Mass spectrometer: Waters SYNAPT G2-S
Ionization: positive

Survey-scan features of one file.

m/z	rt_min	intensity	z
307.861	0.45	4.0e2	-
275.882	0.45	2.1e2	-
143.042	0.66	1.3e3	-
196.963	0.72	7.7e2	-
211.106	0.78	1.6e3	-
128.071	0.78	1.2e3	-
200.127	0.78	1.1e3	-
147.077	0.78	1.0e3	-
168.113	0.78	1.0e3	-
148.061	0.78	8.6e2	-
242.101	0.78	7.9e2	-
102.055	0.78	6.5e2	-
169.060	0.86	1.5e3	-
144.066	0.86	1.4e3	-
204.086	0.86	1.1e3	-
187.108	0.86	8.2e2	-
173.056	0.92	1.3e3	-
136.014	0.92	1.2e3	-
283.165	0.92	9.7e2	-
173.961	0.92	7.5e2	-
295.085	0.92	6.7e2	-
170.081	1.00	1.3e3	-
224.067	1.00	1.2e3	-
362.084	1.00	8.5e2	-
124.992	1.00	6.1e2	-
222.074	1.06	1.3e3	-
350.124	1.06	9.9e2	-
349.139	1.06	9.3e2	-
230.081	1.06	7.6e2	-
354.130	1.06	4.4e2	-
168.029	1.13	1.6e3	-
327.080	1.13	1.6e3	-
231.084	1.19	1.7e3	-
303.070	1.19	1.6e3	-
230.102	1.19	1.3e3	-
269.110	1.19	1.2e3	-
163.087	1.19	1.1e3	-
353.084	1.19	1.1e3	-
191.036	1.19	9.9e2	-
281.074	1.19	7.7e2	-
271.039	1.19	5.1e2	-
183.084	1.19	4.4e2	-
112.956	1.19	2.6e2	-
185.092	1.25	1.7e3	-
136.062	1.25	1.6e3	-
365.174	1.25	1.5e3	-
164.107	1.25	1.3e3	-
121.065	1.25	1.2e3	-
149.071	1.25	1.2e3	-
229.032	1.25	9.1e2	-
211.108	1.25	8.3e2	-
347.034	1.25	5.6e2	-
193.930	1.25	4.3e2	-
185.042	1.33	8.2e2	-
143.002	1.33	7.2e2	-
143.082	1.38	1.5e3	-
413.265	1.38	7.0e2	-
126.972	1.38	4.1e2	-
359.036	1.46	1.1e3	-
137.988	1.46	9.5e2	-
195.912	1.46	7.9e2	-
159.956	1.46	6.2e2	-
151.923	1.46	3.8e2	-
295.090	1.52	1.5e3	-
159.066	1.52	1.4e3	-
119.017	1.52	1.4e3	-
222.079	1.52	1.3e3	-
155.082	1.52	1.2e3	-
280.097	1.52	3.9e2	-
140.045	1.60	6.9e2	-
141.959	1.60	5.1e2	-
144.066	1.66	1.0e3	-
366.177	1.79	1.6e3	-
237.088	1.79	1.3e3	-
366.119	1.85	1.6e3	-
244.062	1.85	1.6e3	-
193.097	1.85	1.5e3	-
351.108	1.85	1.5e3	-
122.060	1.85	1.4e3	-
168.102	1.85	1.3e3	-
408.128	1.85	1.3e3	-
162.091	1.85	1.3e3	-
223.109	1.93	1.7e3	-
294.134	1.93	1.5e3	-
212.128	1.93	1.5e3	-
274.091	1.93	1.4e3	-
280.119	1.93	1.2e3	-
250.070	1.93	9.2e2	-
229.068	1.99	1.7e3	-
232.097	1.99	1.6e3	-
199.095	1.99	1.6e3	-
264.123	1.99	1.6e3	-
177.103	1.99	1.6e3	-
453.099	1.99	1.5e3	-
208.133	1.99	1.4e3	-
411.126	1.99	1.4e3	-
369.116	1.99	1.3e3	-
250.144	1.99	1.3e3	-
291.133	1.99	1.2e3	-
161.060	1.99	1.1e3	-
396.130	2.07	1.7e3	-
278.102	2.07	1.7e3	-
452.155	2.07	1.7e3	-
249.074	2.07	1.6e3	-
267.085	2.07	1.6e3	-
439.121	2.07	1.6e3	-
258.112	2.07	1.5e3	-
276.123	2.07	1.5e3	-
169.134	2.07	1.2e3	-
290.138	2.07	1.2e3	-
216.067	2.07	1.0e3	-
302.103	2.07	1.0e3	-
121.065	2.13	1.6e3	-
145.102	2.13	1.3e3	-
465.139	2.13	8.3e2	-
443.153	2.19	1.2e3	-
203.070	2.19	1.1e3	-
449.106	2.19	8.9e2	-
131.086	2.19	8.9e2	-
421.110	2.33	1.5e3	-
435.123	2.33	1.4e3	-
419.093	2.33	9.4e2	-
249.111	2.41	1.5e3	-
121.102	2.41	7.6e2	-
309.129	2.47	1.5e3	-
247.096	2.47	1.5e3	-
253.105	2.47	1.1e3	-
217.086	2.47	7.3e2	-
187.076	2.47	4.6e2	-
463.120	2.55	1.3e3	-
291.120	2.55	1.0e3	-
261.075	2.55	9.1e2	-
314.102	2.55	8.5e2	-
351.141	2.55	8.3e2	-
277.143	2.55	7.5e2	-
145.065	2.55	6.9e2	-
332.111	2.55	5.5e2	-
247.094	2.61	1.6e3	-
149.096	2.61	1.6e3	-
259.097	2.61	1.3e3	-
260.128	2.61	1.2e3	-
277.105	2.61	1.2e3	-
371.131	2.61	1.1e3	-
273.074	2.61	9.3e2	-
477.135	2.61	7.9e2	-
453.170	2.61	6.7e2	-
315.140	2.67	1.6e3	-
293.136	2.67	1.3e3	-
373.146	2.67	1.2e3	-
193.122	2.67	8.5e2	-
175.075	2.75	1.2e3	-
103.055	2.75	1.2e3	-
346.131	2.75	9.9e2	-
153.055	2.75	9.9e2	-
163.112	2.75	7.8e2	-
445.167	2.80	9.5e2	-
427.160	2.80	8.1e2	-
447.125	2.80	5.4e2	-
285.074	2.88	9.8e2	-
303.137	2.88	6.4e2	-
219.138	2.88	6.3e2	-
129.070	2.88	5.7e2	-
396.168	2.94	1.3e3	-
133.102	2.94	1.2e3	-
353.119	2.94	1.2e3	-
295.152	2.94	1.1e3	-
417.114	2.94	1.1e3	-
451.158	2.94	9.0e2	-
370.132	2.94	7.2e2	-
241.086	2.94	6.5e2	-
343.136	3.02	1.3e3	-
405.113	3.02	1.2e3	-
235.132	3.02	1.2e3	-
217.123	3.02	7.4e2	-
136.932	3.02	7.0e2	-
386.153	3.02	5.5e2	-
307.152	3.02	5.4e2	-
349.127	3.02	3.9e2	-
399.165	3.08	1.6e3	-
469.167	3.08	1.1e3	-
399.121	3.08	7.2e2	-
116.071	3.08	4.3e2	-
287.147	3.14	1.6e3	-
302.142	3.14	1.5e3	-
173.097	3.14	8.3e2	-
411.126	3.14	4.3e2	-
195.102	3.22	1.4e3	-
253.141	3.22	5.1e2	-
157.101	3.22	5.0e2	-
374.253	3.28	1.1e3	-
253.104	3.28	1.0e3	-
173.133	3.28	7.7e2	-
159.080	3.28	5.3e2	-
207.033	3.28	5.2e2	-
199.021	3.35	1.6e3	-
259.096	3.35	1.0e3	-
151.040	3.35	7.8e2	-
261.148	3.35	7.7e2	-
243.120	3.35	7.3e2	-
333.130	3.35	5.4e2	-
250.109	3.41	8.5e2	-
263.127	3.41	7.0e2	-
173.984	3.41	2.8e2	-
447.196	3.49	1.4e3	-
448.253	3.49	7.8e2	-
471.219	3.49	5.9e2	-
229.118	3.49	5.6e2	-
130.966	3.49	4.1e2	-
237.045	3.49	3.8e2	-
271.095	3.55	6.6e2	-
271.061	3.55	5.6e2	-
222.111	3.55	3.3e2	-
255.120	3.61	1.2e3	-
394.197	3.61	8.6e2	-
287.099	3.61	7.9e2	-
261.111	3.61	7.1e2	-
405.119	3.61	4.6e2	-
261.114	3.68	1.6e3	-
231.101	3.68	1.4e3	-
183.101	3.68	1.2e3	-
173.058	3.68	7.0e2	-
175.076	3.68	5.0e2	-
250.114	3.68	3.8e2	-
287.087	3.68	3.5e2	-
255.066	3.68	3.3e2	-
200.128	3.74	1.4e3	-
477.135	3.74	1.3e3	-
165.055	3.74	9.9e2	-
279.122	3.74	8.3e2	-
401.141	3.74	5.8e2	-
316.116	3.74	4.9e2	-
485.147	3.74	4.8e2	-
481.131	3.82	1.6e3	-
305.100	3.82	9.5e2	-
273.112	3.82	6.0e2	-
109.065	3.82	3.3e2	-
274.106	3.82	3.1e2	-
317.096	3.82	2.1e2	-
137.060	3.88	1.2e3	-
153.067	3.88	4.8e2	-
152.070	3.88	2.8e2	-
165.127	3.88	2.6e2	-
421.145	3.96	1.2e3	-
445.111	3.96	4.6e2	-
261.130	3.96	3.8e2	-
101.941	3.96	3.0e2	-
333.151	3.96	2.6e2	-
187.126	4.02	4.5e2	-
145.930	4.02	2.9e2	-
471.183	4.07	1.6e3	-
326.196	4.07	6.7e2	-
193.128	4.07	3.9e2	-
257.136	4.15	1.3e3	-
451.193	4.15	1.2e3	-
423.127	4.15	1.2e3	-
247.094	4.15	9.3e2	-
158.962	4.15	9.3e2	-
523.253	4.15	7.0e2	-
156.042	4.15	5.1e2	-
250.900	4.15	4.4e2	-
265.140	4.15	2.6e2	-
489.136	4.15	2.5e2	-
431.133	4.21	1.1e3	-
455.189	4.21	7.8e2	-
268.097	4.21	4.8e2	-
247.892	4.21	3.7e2	-
209.928	4.21	3.5e2	-
260.098	4.21	2.7e2	-
130.009	4.21	2.4e2	-
149.097	4.29	1.3e3	-
215.127	4.29	9.9e2	-
410.149	4.29	5.4e2	-
237.112	4.29	5.0e2	-
383.130	4.29	3.8e2	-
399.158	4.29	2.5e2	-
159.117	4.35	8.1e2	-
138.056	4.35	7.3e2	-
413.142	4.35	6.6e2	-
223.132	4.35	5.6e2	-
235.094	4.35	4.4e2	-
301.071	4.35	4.3e2	-
177.127	4.42	1.7e3	-
107.086	4.42	1.6e3	-
135.117	4.42	1.4e3	-
435.127	4.42	1.3e3	-
461.106	4.42	1.1e3	-
229.087	4.42	1.1e3	-
219.101	4.42	1.1e3	-
275.092	4.42	9.0e2	-
469.202	4.42	8.3e2	-
269.106	4.42	6.3e2	-
235.170	4.42	5.0e2	-
196.912	4.42	3.4e2	-
282.220	4.42	3.0e2	-
231.065	4.42	2.8e2	-
137.060	4.48	1.4e3	-
409.182	4.48	9.4e2	-
273.110	4.48	8.3e2	-
147.117	4.48	8.2e2	-
301.159	4.48	6.2e2	-
142.967	4.54	6.3e2	-
171.118	4.54	2.7e2	-
391.135	4.62	1.1e3	-
235.132	4.62	1.0e3	-
183.116	4.62	7.7e2	-
291.121	4.62	6.9e2	-
141.069	4.62	6.9e2	-
431.123	4.62	6.1e2	-
193.133	4.62	6.0e2	-
157.101	4.62	5.9e2	-
129.069	4.62	5.8e2	-
265.143	4.62	5.7e2	-
114.972	4.62	5.5e2	-
153.068	4.62	5.1e2	-
155.086	4.62	4.2e2	-
217.122	4.62	3.1e2	-
271.205	4.68	1.6e3	-
130.967	4.68	6.3e2	-
101.940	4.68	3.2e2	-
277.107	4.68	2.4e2	-
197.902	4.68	1.9e2	-
229.087	4.75	1.2e3	-
356.243	4.75	9.3e2	-
486.235	4.75	5.7e2	-
269.912	4.75	3.4e2	-
110.009	4.75	3.2e2	-
453.170	4.75	3.2e2	-
429.111	4.75	2.7e2	-
111.969	4.75	2.2e2	-
193.916	4.75	2.1e2	-
201.889	4.75	2.1e2	-
191.143	4.81	1.6e3	-
411.162	4.81	9.2e2	1
151.923	4.81	8.9e2	-
201.956	4.81	4.4e2	-
102.014	4.81	3.6e2	-
231.138	4.81	3.6e2	-
237.147	4.81	1.8e2	-
247.100	4.89	1.3e3	-
457.203	4.89	1.2e3	-
117.935	4.89	9.0e2	-
305.186	4.89	7.6e2	-
223.170	4.89	6.0e2	-
223.907	4.89	4.9e2	-
250.900	4.89	3.9e2	-
138.989	4.89	2.7e2	-
177.967	4.89	2.6e2	-
307.860	4.89	2.6e2	-
114.967	4.89	2.3e2	-
450.183	4.95	1.7e3	-
265.142	4.95	1.1e3	-
268.910	4.95	9.3e2	-
141.959	4.95	9.2e2	-
218.928	4.95	9.0e2	-
124.956	4.95	3.1e2	-
123.117	4.95	2.8e2	-
203.070	4.95	2.7e2	-
166.959	4.95	2.6e2	-
130.977	4.95	2.2e2	-
159.957	5.00	1.4e3	-
144.992	5.00	1.2e3	-
181.086	5.00	3.9e2	-
449.143	5.00	3.9e2	-
280.097	5.00	3.6e2	-
129.016	5.00	2.7e2	-
345.181	5.00	2.6e2	-
447.128	5.00	2.3e2	-
305.099	5.08	2.0e2	-
177.055	5.14	6.0e2	-
214.918	5.14	5.9e2	-
288.920	5.14	2.4e2	-
124.089	5.14	2.2e2	-
160.964	5.14	2.1e2	-
213.923	5.14	1.8e2	-
189.131	5.14	1.3e2	-
236.938	5.22	8.8e2	-
209.939	5.22	8.5e2	-
173.132	5.22	4.2e2	-
249.078	5.22	3.1e2	-
303.120	5.22	2.1e2	-
287.917	5.22	2.0e2	-
309.938	5.22	1.8e2	-
149.024	5.27	1.3e3	-
297.166	5.27	9.9e2	-
370.222	5.27	7.7e2	-
239.058	5.27	6.3e2	-
181.072	5.27	5.8e2	-
245.895	5.27	5.7e2	-
245.077	5.27	4.9e2	-
223.094	5.35	1.3e3	-
126.972	5.35	9.4e2	-
133.065	5.35	9.1e2	-
149.060	5.35	7.3e2	-
191.941	5.35	6.5e2	-
208.944	5.35	5.9e2	-
192.948	5.35	4.9e2	-
237.935	5.35	4.3e2	-
245.101	5.35	2.6e2	-
414.273	5.35	2.4e2	-
137.965	5.35	1.6e2	-
